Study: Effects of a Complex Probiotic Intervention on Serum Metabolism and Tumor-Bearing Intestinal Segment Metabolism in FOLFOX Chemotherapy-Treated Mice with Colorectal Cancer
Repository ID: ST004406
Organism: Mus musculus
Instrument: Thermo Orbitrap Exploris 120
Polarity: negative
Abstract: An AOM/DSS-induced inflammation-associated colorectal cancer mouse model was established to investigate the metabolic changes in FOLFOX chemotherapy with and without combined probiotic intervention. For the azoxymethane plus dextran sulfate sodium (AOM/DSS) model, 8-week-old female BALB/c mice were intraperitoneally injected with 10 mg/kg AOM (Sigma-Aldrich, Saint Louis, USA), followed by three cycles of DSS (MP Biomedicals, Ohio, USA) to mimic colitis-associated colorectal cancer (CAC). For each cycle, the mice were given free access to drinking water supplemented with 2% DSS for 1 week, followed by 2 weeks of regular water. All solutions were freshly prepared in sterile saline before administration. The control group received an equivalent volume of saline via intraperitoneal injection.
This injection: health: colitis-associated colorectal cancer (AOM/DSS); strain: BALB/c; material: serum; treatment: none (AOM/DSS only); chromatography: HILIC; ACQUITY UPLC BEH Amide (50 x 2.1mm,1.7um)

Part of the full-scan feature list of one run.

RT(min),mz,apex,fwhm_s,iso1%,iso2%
1.49,1105.014,2.7e5,29,-,-
1.49,1010.263,2.1e5,30,-,-
1.49,919.504,1.7e5,29,82,-
1.49,1064.265,1.6e5,27,-,-
1.49,890.506,1.6e5,29,-,-
1.49,163.039,1.5e5,13,-,-
1.49,979.009,1.2e5,23,-,-
1.49,1131.515,1.1e5,9,-,-
1.49,1012.507,1.1e5,9,-,-
1.49,1066.757,1.1e5,23,-,-
1.49,1025.011,1.1e5,15,-,-
1.49,949.000,8.6e4,5,-,-
1.50,904.256,2.3e5,11,-,-
1.50,730.665,1.4e5,30,-,-
1.50,1187.515,1.3e5,6,-,-
1.50,1032.013,8.9e4,15,-,-
1.50,729.333,8.2e4,7,-,-
1.51,1054.675,3.1e5,29,-,-
1.51,1078.013,2.5e5,28,-,-
1.51,1172.267,2.0e5,26,-,-
1.51,946.752,2.0e5,29,-,-
1.51,871.341,2.0e5,28,-,-
1.51,766.666,1.7e5,30,-,-
1.51,1170.270,1.6e5,23,-,-
1.51,929.260,1.6e5,23,-,-
1.51,1020.005,1.5e5,28,-,-
1.51,1015.677,1.5e5,28,-,-
1.51,1077.763,1.5e5,6,-,-
1.51,785.499,1.4e5,27,117,-
1.51,809.534,1.3e5,9,-,-
1.51,496.295,1.2e5,8,-,-
1.51,1010.011,1.2e5,17,-,-
1.51,906.753,1.1e5,5,-,-
1.51,1094.014,1.0e5,5,-,-
1.52,1051.345,5.8e5,30,-,-
1.52,837.503,4.2e5,29,-,-
1.52,982.007,3.7e5,30,28,-
1.52,1031.680,2.2e5,29,-,-
1.52,1106.012,2.2e5,23,87,-
1.52,220.031,1.9e5,5,-,-
1.52,1159.514,1.7e5,20,-,-
1.52,94.980,1.4e5,17,-,-
1.52,893.001,1.3e5,19,-,-
1.52,821.000,1.3e5,26,-,-
1.52,1130.517,1.1e5,9,-,-
1.52,1049.681,1.1e5,23,-,-
1.52,1156.021,1.1e5,11,-,-
1.52,150.886,1.1e5,5,-,-
1.52,152.883,1.0e5,4,-,-
1.52,1047.352,1.0e5,7,-,-
1.52,1105.266,1.0e5,11,-,-
1.52,1062.764,9.8e4,5,-,-
1.52,1080.259,9.7e4,7,-,-
1.52,930.510,9.6e4,6,-,-
1.54,158.033,1.5e6,5,-,-
1.54,140.009,9.9e5,5,-,-
1.54,1016.676,4.7e5,29,-,-
1.54,730.000,3.1e5,30,-,-
1.54,944.756,2.9e5,29,-,-
1.54,351.056,2.3e5,4,-,-
1.54,194.009,1.6e5,3,-,-
1.54,841.996,1.3e5,24,-,-
1.54,869.621,1.2e5,9,-,-
1.54,1174.764,1.1e5,7,-,-
1.54,606.326,1.1e5,9,-,-
1.54,588.658,8.0e4,6,-,-
1.55,311.221,1.6e6,8,20,-
1.55,839.580,1.3e6,11,50,-
1.55,946.505,4.8e5,28,97,-
1.55,1049.349,4.0e5,29,32,-
1.55,1145.266,2.5e5,9,-,-
1.55,1011.261,2.4e5,11,-,-
1.55,943.758,2.3e5,29,-,-
1.55,1005.683,2.2e5,5,-,-
1.55,927.007,2.2e5,30,-,-
1.55,932.256,2.2e5,29,-,-
1.55,945.340,2.1e5,29,-,-
1.55,1035.675,2.0e5,29,-,-
1.55,903.757,2.0e5,27,-,-
1.55,1012.683,1.7e5,30,-,-
1.55,1009.265,1.2e5,17,132,-
1.55,1119.262,1.1e5,13,-,-
1.56,943.509,6.0e5,29,-,-
1.56,980.009,4.8e5,29,-,-
1.56,837.564,4.5e5,9,57,-
1.56,978.678,3.5e5,30,-,-
1.56,1014.013,3.5e5,30,-,-
1.56,1051.013,3.4e5,31,-,-
1.56,977.346,2.4e5,29,-,-
1.56,944.674,2.2e5,30,-,-
1.56,1091.763,2.0e5,14,-,-
1.56,943.343,2.0e5,29,-,-
1.56,1051.511,1.9e5,28,81,-
1.56,766.000,1.9e5,29,-,-
1.56,875.334,1.9e5,30,-,-
1.56,980.342,1.9e5,22,-,-
1.56,1036.340,1.8e5,29,-,-
1.56,1031.016,1.8e5,18,-,-
1.56,931.007,1.6e5,28,-,-
1.56,892.504,1.6e5,15,-,-
